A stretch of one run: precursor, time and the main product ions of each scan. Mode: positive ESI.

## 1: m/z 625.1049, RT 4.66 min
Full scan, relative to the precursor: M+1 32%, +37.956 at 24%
>20%: 439.016, 444.030, 454.438 | 5-20%: 96.917, 112.942, 137.046, 185.967, 198.983, 204.065, 209.025, 222.064, 226.170, 231.004, 233.160, 264.836, 295.710, 296.111, 315.000, 367.031, 384.996, 413.291, 417.043, 436.035, 448.025, 452.002, 495.964, 518.083, 599.260

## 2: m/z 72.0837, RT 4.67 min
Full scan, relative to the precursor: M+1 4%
>20%: 42.036, 56.051, 57.060 | 5-20%: 55.057 | <5%: 44.052, 53.043

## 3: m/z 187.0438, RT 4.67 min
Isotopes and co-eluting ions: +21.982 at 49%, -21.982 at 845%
>20%: 55.055, 72.083, 94.991, 113.003 | 5-20%: 57.059 | <5%: 56.051

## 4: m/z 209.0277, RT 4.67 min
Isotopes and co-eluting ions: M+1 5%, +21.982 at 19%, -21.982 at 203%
>20%: 94.992, 113.002, 121.993 | 5-20%: 56.967, 75.879, 140.000 | <5%: 43.004, 44.053, 49.016, 49.951, 84.999, 95.129, 95.904, 98.935, 104.048, 105.001, 118.070, 122.996, 126.024, 137.069, 146.064, 153.021, 162.959, 168.000, 171.101, 174.068, 183.149, 184.893

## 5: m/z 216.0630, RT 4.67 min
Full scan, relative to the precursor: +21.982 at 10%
>20%: 98.978 | 5-20%: 56.966, 72.083 | <5%: 54.989, 69.045, 70.995, 71.956, 72.958, 84.060, 93.999, 97.001, 104.976, 108.019, 110.029, 116.997, 121.997, 125.855, 126.027, 128.026, 130.065, 131.057, 138.025, 139.014, 156.047, 181.021, 185.013, 191.992, 210.964

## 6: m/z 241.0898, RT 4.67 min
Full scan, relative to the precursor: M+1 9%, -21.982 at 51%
>20%: 98.978 | 5-20%: 123.055 | <5%: 72.085, 82.998, 151.049

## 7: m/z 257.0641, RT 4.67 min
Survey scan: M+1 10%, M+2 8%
>20%: 98.978 | 5-20%: 54.988, 56.965, 86.099, 156.038 | <5%: 71.951, 72.086, 72.963, 110.026, 123.053, 126.025, 132.107, 138.030, 139.011, 157.040, 174.048, 216.067, 223.238

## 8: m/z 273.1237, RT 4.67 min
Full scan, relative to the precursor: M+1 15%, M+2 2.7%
>20%: 56.965, 98.978, 156.040 | 5-20%: 46.948, 47.074, 71.069, 72.091, 72.961, 73.952, 93.999, 97.001, 102.970, 106.968, 108.016, 110.037, 112.018, 114.102, 126.025, 128.043, 138.032, 139.013, 140.045, 143.159, 143.996, 145.850, 157.028, 167.043, 171.998

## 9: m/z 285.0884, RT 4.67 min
>20%: 121.994, 140.005, 156.038, 168.005 | 5-20%: 56.965, 72.962, 150.952, 174.053, 239.079 | <5%: 83.979, 110.029, 124.008, 126.029, 138.030, 158.015, 173.153, 186.015, 191.053, 197.989, 221.076, 257.093

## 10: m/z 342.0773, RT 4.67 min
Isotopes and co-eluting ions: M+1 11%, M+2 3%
>20%: 150.950, 168.000 | 5-20%: 98.976, 118.923, 121.999, 136.938, 140.004, 143.991, 156.041, 168.965, 171.998, 185.052, 192.969, 206.982, 224.995, 239.073, 241.000, 268.043, 282.064 | <5%: 61.961, 65.099, 125.989, 130.052, 142.058, 145.030, 150.019, 166.043, 166.827

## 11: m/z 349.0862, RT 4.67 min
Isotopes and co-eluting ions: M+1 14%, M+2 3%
>20%: 147.988, 168.001, 220.039 | 5-20%: 56.965, 140.005, 147.085, 150.949, 160.997, 176.037, 192.039, 202.024, 206.017, 238.050, 304.057, 331.074, 349.084 | <5%: 82.000, 121.994, 133.006, 136.084, 148.993, 163.017, 172.009, 174.027, 177.997, 179.005, 194.054, 308.072

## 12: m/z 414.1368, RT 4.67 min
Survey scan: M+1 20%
>20%: 168.001, 285.084 | 5-20%: 140.005, 224.990, 239.079, 257.090, 303.095 | <5%: 147.988, 150.950, 156.038, 206.988, 220.043, 251.044, 280.000, 297.052

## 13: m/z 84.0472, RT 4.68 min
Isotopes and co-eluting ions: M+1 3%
>20%: 41.040, 42.036, 43.019, 56.050, 84.046 | 5-20%: 44.974, 47.009, 50.981, 54.038, 54.898, 55.019, 59.982, 61.979, 66.046, 68.009, 69.011, 72.068, 75.955, 77.051, 78.989, 80.919, 82.078

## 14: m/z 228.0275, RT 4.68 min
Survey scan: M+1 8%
>20%: 110.075 | 5-20%: 83.062, 84.047, 93.046, 98.978, 121.994, 156.078 | <5%: 56.052, 56.965, 82.056, 95.063, 111.059, 140.005, 182.100

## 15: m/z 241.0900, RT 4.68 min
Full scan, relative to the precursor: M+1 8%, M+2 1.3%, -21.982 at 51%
>20%: 98.978 | 5-20%: 123.058 | <5%: 54.988, 110.073, 140.010, 151.052, 152.036, 196.062

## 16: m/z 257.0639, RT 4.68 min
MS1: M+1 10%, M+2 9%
>20%: 98.976 | 5-20%: 86.099, 156.034, 216.060 | <5%: 54.986, 56.967, 71.953, 72.081, 72.963, 83.979, 84.962, 111.007, 116.003, 116.988, 124.009, 126.024, 139.014, 154.937

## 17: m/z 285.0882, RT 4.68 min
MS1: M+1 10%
>20%: 121.996, 140.007, 156.038, 167.999 | 5-20%: 56.965, 72.962, 98.975, 112.009, 150.954, 239.079, 257.095 | <5%: 84.963, 94.980, 96.998, 110.033, 124.006, 126.030, 174.049, 186.022, 193.070, 221.068, 268.059, 285.091

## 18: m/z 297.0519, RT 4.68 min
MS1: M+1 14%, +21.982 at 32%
>20%: 56.964, 122.000, 140.010, 156.038, 168.007, 205.035 | 5-20%: 72.082, 83.972, 95.088, 120.086, 150.031, 169.828, 174.048, 176.993, 177.150, 186.007, 189.237, 196.919, 208.268, 216.912, 218.831, 221.063, 239.081, 251.037, 257.083, 257.789, 258.968, 273.866

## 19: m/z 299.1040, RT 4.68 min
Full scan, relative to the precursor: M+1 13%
>20%: 56.967, 72.083, 98.978, 121.994, 123.049, 136.075, 140.005, 156.036, 168.005, 170.055, 179.078, 191.070, 199.987, 240.995, 251.060, 253.090 | 5-20%: 52.938, 67.984, 73.079, 91.057, 97.994, 99.976, 116.982, 117.860, 119.052, 120.902, 124.006, 131.091

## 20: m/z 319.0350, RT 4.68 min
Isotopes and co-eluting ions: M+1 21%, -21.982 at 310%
>20%: 79.968, 86.098, 87.103, 110.072, 121.997, 140.009, 148.890, 156.085, 171.086, 171.998, 174.022, 174.879, 177.892, 189.980, 190.152, 191.076, 202.084, 210.056, 212.020, 215.049, 222.105, 228.087, 259.133, 266.772, 271.045, 273.027, 277.106, 289.089

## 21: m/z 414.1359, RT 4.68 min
>20%: 168.001, 285.084 | 5-20%: 118.088, 140.009, 156.038, 224.986, 239.073, 257.095, 263.076, 297.064, 303.104 | <5%: 56.962, 121.997, 129.103, 150.943, 163.922, 186.012, 189.990, 192.080, 200.258, 214.938, 243.245, 248.001, 251.051, 262.065, 265.060, 288.979, 290.223

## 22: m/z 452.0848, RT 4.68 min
>20%: 239.075, 285.081, 306.116, 314.115, 323.037, 334.995, 353.002, 434.083 | 5-20%: 101.937, 120.091, 147.058, 162.877, 168.007, 218.239, 234.032, 241.840, 243.837, 243.976, 248.249, 257.101, 271.087, 273.106, 292.028, 293.098, 300.046, 303.099, 321.015, 322.030

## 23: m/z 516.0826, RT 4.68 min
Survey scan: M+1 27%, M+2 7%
>20%: 387.031, 516.085 | 5-20%: 40.061, 77.057, 118.095, 178.986, 181.197, 256.964, 259.222, 260.048, 262.905, 270.099, 305.060, 317.053, 323.009, 327.061, 331.327, 335.008, 339.004, 339.131, 342.017, 348.832, 364.045, 369.028, 383.214, 384.459, 452.083, 456.053

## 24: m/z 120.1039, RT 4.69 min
>20%: 55.055, 58.066, 59.075, 72.083, 77.041, 102.093, 103.057 | 5-20%: 42.037, 43.022, 44.052, 51.022, 56.059, 57.062, 58.899, 60.082, 65.042, 74.090, 91.059, 92.017, 93.075, 105.048 | <5%: 44.981, 46.041, 53.038, 54.891, 61.052, 66.045, 73.093

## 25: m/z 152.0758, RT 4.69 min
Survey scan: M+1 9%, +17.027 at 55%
>20%: 56.050, 63.008 | 5-20%: 41.038, 46.976, 60.995, 65.924, 74.027, 77.039, 77.872, 78.036, 79.060, 80.055, 84.047, 87.035, 89.022, 102.051, 106.063, 107.077, 110.045, 123.060, 124.083, 134.063, 135.033 | <5%: 42.985, 44.051, 48.029, 49.054, 52.038

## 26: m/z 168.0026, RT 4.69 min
>20%: 41.004, 43.019, 43.929, 45.979, 49.080, 50.930, 52.897, 56.963, 58.035, 77.040, 78.047, 83.060, 84.999, 88.867, 93.068, 94.066, 94.986, 103.008, 105.065, 113.000, 120.084, 121.091, 122.093, 123.044, 124.072, 149.074, 150.055, 151.059

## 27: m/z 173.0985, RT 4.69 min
>20%: 72.938, 86.099, 112.925 | 5-20%: 41.061, 41.967, 42.941, 44.053, 45.033, 55.044, 57.945, 67.978, 69.070, 70.030, 71.049, 81.054, 83.053, 84.032, 98.988, 101.023, 103.060, 112.074, 127.146, 128.042, 129.111, 129.925, 130.936, 131.861, 133.013

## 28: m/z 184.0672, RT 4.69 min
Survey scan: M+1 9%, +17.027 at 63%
>20%: 83.000, 91.057, 101.011, 111.006 | 5-20%: 45.034, 56.050, 77.044, 82.070, 84.047, 85.002, 86.100, 92.059, 93.068, 95.051, 96.054, 97.055, 98.988, 101.977, 113.005, 119.050, 120.055, 121.057, 123.049, 124.053, 125.003, 136.085, 138.083, 139.018

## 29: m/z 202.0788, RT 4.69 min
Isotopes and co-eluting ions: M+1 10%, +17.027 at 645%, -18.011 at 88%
>20%: 118.069, 119.076, 156.045 | 5-20%: 72.082, 82.067, 83.000, 84.043, 84.999, 86.064, 91.057, 98.978, 100.975, 102.973, 111.013, 117.064, 120.083, 125.005 | <5%: 56.052, 56.982, 62.038, 69.977, 71.063, 93.070, 98.025, 113.011, 115.014, 121.063, 126.038

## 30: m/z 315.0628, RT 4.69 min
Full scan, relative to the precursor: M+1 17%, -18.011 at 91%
>20%: 84.046, 130.052, 156.034, 168.003 | 5-20%: 54.985, 72.086, 85.029, 98.976, 102.096, 111.126, 112.007, 113.046, 122.000, 124.009, 124.985, 126.028, 127.009, 128.070, 139.013, 140.005, 157.043, 158.953, 173.063, 174.051, 176.875, 181.072, 184.047, 274.129

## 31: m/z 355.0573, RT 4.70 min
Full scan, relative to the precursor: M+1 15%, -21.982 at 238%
>20%: 177.985, 208.004, 214.955, 251.033, 263.039, 273.122, 277.017, 295.031, 314.028 | 5-20%: 41.013, 143.979, 151.967, 156.046, 163.049, 163.969, 165.967, 185.966, 192.049, 195.997, 199.177, 200.951, 220.022, 222.017, 223.026, 224.030, 226.003, 265.021, 325.041

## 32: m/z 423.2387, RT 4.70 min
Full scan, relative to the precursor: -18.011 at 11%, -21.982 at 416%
>20%: 276.185, 322.181, 423.241 | 5-20%: 98.026, 112.969, 118.089, 135.077, 138.961, 158.045, 177.987, 182.051, 185.974, 195.989, 207.992, 211.149, 213.079, 217.915, 225.083, 235.117, 251.026, 257.025, 277.017, 295.031, 304.170, 310.184, 361.232, 379.200, 405.219

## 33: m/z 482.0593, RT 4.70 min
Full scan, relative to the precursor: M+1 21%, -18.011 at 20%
>20%: 59.048, 77.972, 132.111, 173.140, 192.183, 209.061, 264.075, 270.049, 273.050, 279.018, 283.051, 302.043, 303.048, 305.008, 305.129, 313.134, 318.068, 321.095, 322.199, 322.999, 325.208, 330.008, 349.053, 351.101, 353.018, 361.232, 383.178, 423.235

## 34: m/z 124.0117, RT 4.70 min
>20%: 42.037 | 5-20%: 83.002, 111.007 | <5%: 81.061, 101.010

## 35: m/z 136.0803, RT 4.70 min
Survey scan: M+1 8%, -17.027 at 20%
>20%: 65.037, 91.055, 119.038 | 5-20%: 92.028, 107.053 | <5%: 44.980, 55.028, 77.041, 82.044, 94.048, 109.014, 118.068

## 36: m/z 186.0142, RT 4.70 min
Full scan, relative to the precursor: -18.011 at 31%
>20%: 84.997, 91.056, 103.011, 113.003 | 5-20%: 44.052, 58.948, 65.040, 75.947, 79.042, 82.066, 83.997, 92.025, 93.033, 93.928, 94.042, 96.041, 96.994, 97.993, 106.070, 107.050, 122.098, 126.030, 126.994, 131.829, 132.085, 132.841, 136.071, 141.048

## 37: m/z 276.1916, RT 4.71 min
>20%: 69.069, 85.030, 98.978 | 5-20%: 60.083, 73.064, 86.098, 97.069, 115.077, 144.104, 156.038, 216.058 | <5%: 57.034, 59.059, 72.086, 72.963, 79.047, 84.074, 85.952, 103.040, 108.047, 116.012, 126.021, 130.071, 138.014, 139.011, 143.125, 150.023, 199.106

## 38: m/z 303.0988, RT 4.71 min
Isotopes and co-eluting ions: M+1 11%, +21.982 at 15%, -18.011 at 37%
>20%: 112.009, 124.011, 156.004 | 5-20%: 69.070, 72.961, 85.030, 98.976, 126.025, 142.026, 174.050, 202.998, 220.041, 241.096 | <5%: 54.073, 56.964, 70.070, 86.042, 97.066, 97.993, 110.084, 115.085, 122.064, 140.005, 146.052, 147.988, 155.019, 166.926, 168.005

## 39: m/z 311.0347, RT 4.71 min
>20%: 122.075, 123.080, 156.003, 163.973, 171.074, 172.070, 190.073 | 5-20%: 44.063, 57.070, 81.045, 82.047, 101.024, 103.915, 112.006, 118.091, 124.011, 125.081, 136.076, 146.969, 165.061, 166.038, 167.003, 168.120, 170.068, 174.935, 175.804, 181.074, 239.007

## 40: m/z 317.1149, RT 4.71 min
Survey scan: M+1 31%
>20%: 98.976, 112.012, 124.011, 130.052, 147.085, 156.001, 169.094, 170.057, 190.067, 193.090, 196.042, 196.950, 200.087, 211.139, 216.058, 243.116, 255.107, 256.973, 257.140 | 5-20%: 60.045, 72.083, 86.103, 86.984, 100.026, 119.098, 132.928, 137.887, 140.020

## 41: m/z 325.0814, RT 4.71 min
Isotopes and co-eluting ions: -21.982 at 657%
>20%: 56.053, 94.943, 98.063, 98.974, 122.079, 144.070, 166.061, 196.030, 198.983, 208.075, 209.981, 242.993, 251.073, 277.050 | 5-20%: 74.026, 116.076, 123.088, 147.027, 152.062, 156.001, 170.059, 172.044, 177.049, 191.992, 193.076, 200.990, 204.036, 212.076

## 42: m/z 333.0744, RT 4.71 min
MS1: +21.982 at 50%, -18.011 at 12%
>20%: 98.976, 112.010, 124.011, 156.003, 185.063 | 5-20%: 72.083, 96.997, 130.973, 142.016, 174.013, 181.032, 209.064, 216.069, 256.095, 273.052 | <5%: 86.096, 118.091, 128.007, 136.064, 144.067, 145.191, 165.067, 167.965, 170.018, 176.913, 197.045, 202.076, 204.022

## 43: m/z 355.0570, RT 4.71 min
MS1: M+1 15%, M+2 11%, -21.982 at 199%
>20%: 177.986, 195.993, 214.965, 232.976, 241.976, 256.039, 263.044, 277.015, 289.024, 295.036, 307.042, 314.033 | 5-20%: 65.009, 96.080, 117.073, 124.013, 130.983, 150.948, 154.937, 156.043, 163.967, 181.036, 185.055, 188.029, 192.023, 208.008, 213.985, 216.025

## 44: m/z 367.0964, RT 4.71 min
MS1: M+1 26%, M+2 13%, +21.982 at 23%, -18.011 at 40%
>20%: 112.010, 156.003, 220.037 | 5-20%: 56.965, 65.954, 86.095, 124.008, 136.079, 147.012, 147.988, 159.977, 173.996, 176.041, 176.151, 177.989, 181.102, 191.226, 192.043, 202.020, 204.776, 214.965, 221.097, 238.037, 244.167, 245.086, 292.062, 293.084, 337.082

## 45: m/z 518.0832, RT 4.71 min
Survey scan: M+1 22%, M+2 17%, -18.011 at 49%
>20%: 60.990, 67.944, 86.096, 112.015, 118.091, 156.008, 159.059, 182.091, 194.856, 210.046, 220.045, 267.007, 275.081, 279.988, 281.055, 285.029, 290.194, 296.994, 320.064, 329.008, 336.989, 337.131, 341.044, 353.016, 371.015, 458.079, 488.080, 518.082

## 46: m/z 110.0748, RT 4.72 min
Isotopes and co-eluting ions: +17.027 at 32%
>20%: 42.037, 49.044, 53.057, 54.046, 55.047, 55.912, 59.038, 63.920, 67.019, 67.919, 76.889, 82.062, 83.063, 83.979, 84.964, 85.108, 91.972, 93.047, 95.937, 97.045, 98.979, 100.063, 106.072, 110.076

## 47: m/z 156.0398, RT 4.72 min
>20%: 82.053, 83.059, 93.046, 110.072 | 5-20%: 56.049, 56.968, 68.051, 72.938, 81.045, 95.065, 118.068, 142.966 | <5%: 40.965, 44.049, 44.975, 45.934, 50.004, 55.018, 66.037, 67.030, 68.901, 69.080, 72.083, 85.086, 87.992, 91.052, 96.059, 111.056

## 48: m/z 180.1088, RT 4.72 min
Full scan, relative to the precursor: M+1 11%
>20%: 108.083, 180.109 | 5-20%: 56.965, 73.029, 93.060, 121.092 | <5%: 45.037, 80.054, 134.063, 165.085

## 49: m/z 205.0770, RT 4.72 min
>20%: 56.966, 85.029, 86.031, 118.068, 146.069 | 5-20%: 60.081, 93.057, 102.971, 108.085, 117.076, 130.071, 132.084, 142.066, 143.080, 144.089, 159.097, 163.976, 170.075, 180.109 | <5%: 43.021, 44.018, 70.070, 71.056, 81.101, 91.055, 110.057, 115.059, 126.917

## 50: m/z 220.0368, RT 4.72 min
>20%: 56.968, 69.069, 72.081, 81.072, 82.003, 84.047, 85.054, 86.063, 87.038, 89.036, 90.060, 98.034, 98.976, 101.953, 102.968, 118.069, 120.086, 130.053, 131.059, 132.085, 133.008, 142.072, 144.972, 146.066, 147.022, 157.080, 177.143, 206.021

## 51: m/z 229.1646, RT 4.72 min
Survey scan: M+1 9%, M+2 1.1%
>20%: 70.067, 142.092, 229.164 | 5-20%: 58.066, 60.082, 96.083, 111.078, 114.057, 124.081 | <5%: 59.074, 68.050, 110.073, 116.074, 170.086

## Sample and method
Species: Homo sapiens
Acquired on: ABI Sciex 6600 TripleTOF
Genotype: wild type
Material: breast cancer cells
Strain: MCF-7
Sample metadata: chromatography: Reversed phase; ACQUITY UPLC BEH Amide (100 x 2.1mm,1.7um)
Project: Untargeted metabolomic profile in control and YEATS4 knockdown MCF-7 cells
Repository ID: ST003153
